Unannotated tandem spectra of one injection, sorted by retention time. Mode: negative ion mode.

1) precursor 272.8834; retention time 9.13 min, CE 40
93.0994: 4
101.0812: 5
116.9285: 79
201.0715: 28
202.0788: 100
203.0871: 91
229.1613: 6
272.8840: 20

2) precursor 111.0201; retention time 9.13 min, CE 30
84.0777: 20
111.0199: 100

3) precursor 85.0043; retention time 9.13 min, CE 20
54.1833: 81
54.9345: 80
73.5026: 72
82.7557: 100

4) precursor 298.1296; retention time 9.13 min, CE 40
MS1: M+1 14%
201.0720: 29
202.0788: 100
203.0863: 87
221.7610: 5
298.1292: 26

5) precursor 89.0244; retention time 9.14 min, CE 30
55.5606: 5
89.0243: 100

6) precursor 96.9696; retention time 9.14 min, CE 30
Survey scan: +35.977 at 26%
78.9593: 100
96.9695: 47

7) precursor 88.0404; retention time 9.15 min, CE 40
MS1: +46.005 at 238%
56.2679: 7
88.0404: 100

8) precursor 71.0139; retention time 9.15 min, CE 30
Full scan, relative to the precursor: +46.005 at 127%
66.3003: 22
71.0139: 100

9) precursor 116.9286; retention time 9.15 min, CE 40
64.0065: 6
66.0098: 11
74.0247: 10
90.0098: 44
100.9258: 100

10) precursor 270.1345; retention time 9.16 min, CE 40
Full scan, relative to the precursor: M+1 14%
62.9376: 5
73.8938: 4
75.9386: 4
139.0761: 8
201.0715: 30
202.0788: 100
203.0874: 78
270.1358: 15

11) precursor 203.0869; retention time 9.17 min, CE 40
59.0139: 37
159.0328: 4
201.0714: 33
203.0870: 100

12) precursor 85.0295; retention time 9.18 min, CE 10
57.9934: 10
85.0294: 100

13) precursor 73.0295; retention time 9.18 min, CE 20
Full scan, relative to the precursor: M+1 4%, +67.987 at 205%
54.4466: 100

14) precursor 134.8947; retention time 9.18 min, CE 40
63.0502: 2
66.0098: 32
83.0361: 2
93.0207: 17
99.0255: 1
99.9261: 3
107.9810: 2
108.0316: 17
108.0401: 2
134.8948: 100

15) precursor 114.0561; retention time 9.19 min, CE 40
73.3544: 16
89.2863: 18
95.9205: 16
97.9317: 27
102.5065: 15
114.0560: 100

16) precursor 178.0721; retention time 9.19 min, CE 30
103.9993: 100

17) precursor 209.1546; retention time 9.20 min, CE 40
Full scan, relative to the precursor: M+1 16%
201.0304: 3
201.0714: 35
202.0788: 98
203.0869: 100
209.1549: 58

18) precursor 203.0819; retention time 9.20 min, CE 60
59.0139: 100
152.0207: 9
167.0956: 9
201.0714: 80

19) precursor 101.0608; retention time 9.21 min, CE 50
100.9260: 9
100.9462: 33
101.0608: 100

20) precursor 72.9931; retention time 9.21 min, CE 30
73.0296: 100

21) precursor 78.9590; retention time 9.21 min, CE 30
58.1879: 30
65.1145: 33
68.9511: 31
78.9593: 100

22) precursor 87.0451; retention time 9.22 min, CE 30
54.2768: 26
54.5890: 27
87.0453: 100

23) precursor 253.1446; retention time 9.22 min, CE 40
201.0710: 36
202.0788: 100
203.0869: 91
209.1552: 28

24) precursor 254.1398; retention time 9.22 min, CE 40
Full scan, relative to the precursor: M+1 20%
167.0710: 16
180.0669: 31
197.0679: 5
201.0716: 34
202.0788: 100
203.0869: 93
206.9060: 4
254.1399: 20

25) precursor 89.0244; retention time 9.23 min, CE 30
70.0774: 4
89.0244: 100

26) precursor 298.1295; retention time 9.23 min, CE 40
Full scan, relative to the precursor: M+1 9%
189.8538: 3
201.0720: 29
202.0788: 100
202.9770: 4
203.0868: 85
204.7773: 4
244.1468: 3
248.0392: 3
254.1390: 4
298.1295: 19

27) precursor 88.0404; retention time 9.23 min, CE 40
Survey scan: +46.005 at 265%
51.6420: 8
88.0404: 100

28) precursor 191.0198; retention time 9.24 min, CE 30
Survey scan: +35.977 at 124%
65.4163: 64
85.5413: 75
124.5387: 77
144.8671: 100

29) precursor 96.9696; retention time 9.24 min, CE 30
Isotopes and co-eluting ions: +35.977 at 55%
78.9592: 100
78.9667: 48
96.9695: 53

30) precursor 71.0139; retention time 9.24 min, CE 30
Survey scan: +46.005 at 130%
59.5844: 24
71.0140: 100

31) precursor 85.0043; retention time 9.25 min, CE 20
74.5592: 100

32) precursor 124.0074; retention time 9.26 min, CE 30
79.9574: 30
124.0074: 100

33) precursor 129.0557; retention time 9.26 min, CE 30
85.0292: 34
129.0560: 100

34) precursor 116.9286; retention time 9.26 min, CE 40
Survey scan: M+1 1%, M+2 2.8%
66.0098: 11
74.0250: 5
90.0100: 37
100.9260: 100

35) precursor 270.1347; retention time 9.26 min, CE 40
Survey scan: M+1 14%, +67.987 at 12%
54.0671: 5
201.0715: 34
202.0788: 100
203.0872: 100
264.2923: 5
270.1358: 17

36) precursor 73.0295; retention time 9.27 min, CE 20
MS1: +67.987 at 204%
56.7168: 100
65.5044: 96
70.1880: 90

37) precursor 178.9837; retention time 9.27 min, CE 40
59.0141: 13
63.9008: 8
85.0299: 10
87.0091: 20
96.9438: 8
99.0085: 10
154.9481: 10
161.0463: 21
174.1486: 10
178.9840: 100

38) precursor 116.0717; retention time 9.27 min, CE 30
99.9259: 100
116.0718: 91

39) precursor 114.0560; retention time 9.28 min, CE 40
53.2778: 13
53.7644: 13
75.7862: 12
97.9312: 16
114.0560: 100

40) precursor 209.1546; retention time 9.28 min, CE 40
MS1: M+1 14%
61.9887: 6
77.9733: 5
94.0603: 5
183.1773: 7
201.0718: 30
202.0788: 100
203.0867: 94
209.1547: 71

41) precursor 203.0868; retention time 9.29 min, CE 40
59.0138: 42
201.0713: 29
203.0868: 100

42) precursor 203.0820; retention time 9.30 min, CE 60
59.0138: 100
96.9679: 7
201.0711: 65

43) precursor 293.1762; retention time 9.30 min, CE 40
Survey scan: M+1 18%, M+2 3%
71.0139: 5
96.9602: 43
176.9303: 5
192.1168: 6
201.0723: 26
202.0788: 100
203.0865: 99
205.1234: 4
220.1469: 28
221.1544: 57
236.1055: 40
274.8810: 25
293.1781: 54

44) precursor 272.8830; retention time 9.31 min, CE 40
104.9350: 4
116.9287: 44
201.0714: 26
202.0788: 100
203.0871: 90
229.1597: 7
272.8833: 11

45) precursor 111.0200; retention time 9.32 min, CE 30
68.0255: 37
111.0203: 100

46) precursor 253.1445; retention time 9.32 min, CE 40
65.0603: 4
117.0691: 5
138.0328: 4
189.8858: 4
201.0717: 33
202.0788: 90
203.0870: 100
209.1545: 37
245.2125: 4

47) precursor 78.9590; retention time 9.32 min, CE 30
53.8483: 34
56.3139: 33
78.9593: 100

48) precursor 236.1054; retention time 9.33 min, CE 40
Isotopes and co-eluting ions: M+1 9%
59.0138: 26
177.0927: 9
192.1162: 6
194.9807: 5
201.0712: 29
202.0788: 95
203.0867: 100
236.1048: 15

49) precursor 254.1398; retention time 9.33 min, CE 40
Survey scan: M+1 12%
150.1261: 3
167.0720: 12
180.0667: 19
197.0701: 4
201.0720: 28
202.0788: 100
203.0872: 93
254.1390: 14

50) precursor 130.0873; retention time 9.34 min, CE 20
56.9907: 3
79.7720: 4
83.2499: 3
93.3738: 3
101.2317: 4
130.0874: 100

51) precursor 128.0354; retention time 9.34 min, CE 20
99.9942: 4
128.0354: 100

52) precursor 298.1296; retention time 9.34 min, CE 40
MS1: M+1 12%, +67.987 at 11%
151.0770: 5
201.0718: 23
202.0788: 100
203.0868: 94
298.1302: 11

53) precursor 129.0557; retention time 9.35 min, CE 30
55.0379: 30
129.0560: 100

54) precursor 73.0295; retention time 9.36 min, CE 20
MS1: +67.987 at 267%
57.9935: 100

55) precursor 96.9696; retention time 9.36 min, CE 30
78.9593: 100
78.9667: 39
96.9698: 62

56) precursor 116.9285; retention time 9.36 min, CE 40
63.9375: 5
66.0099: 10
74.0246: 11
90.0098: 51
100.9259: 100

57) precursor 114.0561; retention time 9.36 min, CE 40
74.8337: 12
82.2481: 14
82.7970: 13
91.4407: 11
97.9315: 26
114.0562: 100

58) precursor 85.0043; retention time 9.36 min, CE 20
53.5253: 97
56.0662: 85
69.7238: 85
73.5260: 100

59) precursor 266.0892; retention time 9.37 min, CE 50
61.9884: 6
96.9605: 14
131.1003: 3
134.0471: 6
201.0714: 31
202.0788: 100
203.0869: 97

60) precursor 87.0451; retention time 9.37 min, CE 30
81.5535: 35
87.0452: 100

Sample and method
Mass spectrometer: Thermo Orbitrap Exploris 120
This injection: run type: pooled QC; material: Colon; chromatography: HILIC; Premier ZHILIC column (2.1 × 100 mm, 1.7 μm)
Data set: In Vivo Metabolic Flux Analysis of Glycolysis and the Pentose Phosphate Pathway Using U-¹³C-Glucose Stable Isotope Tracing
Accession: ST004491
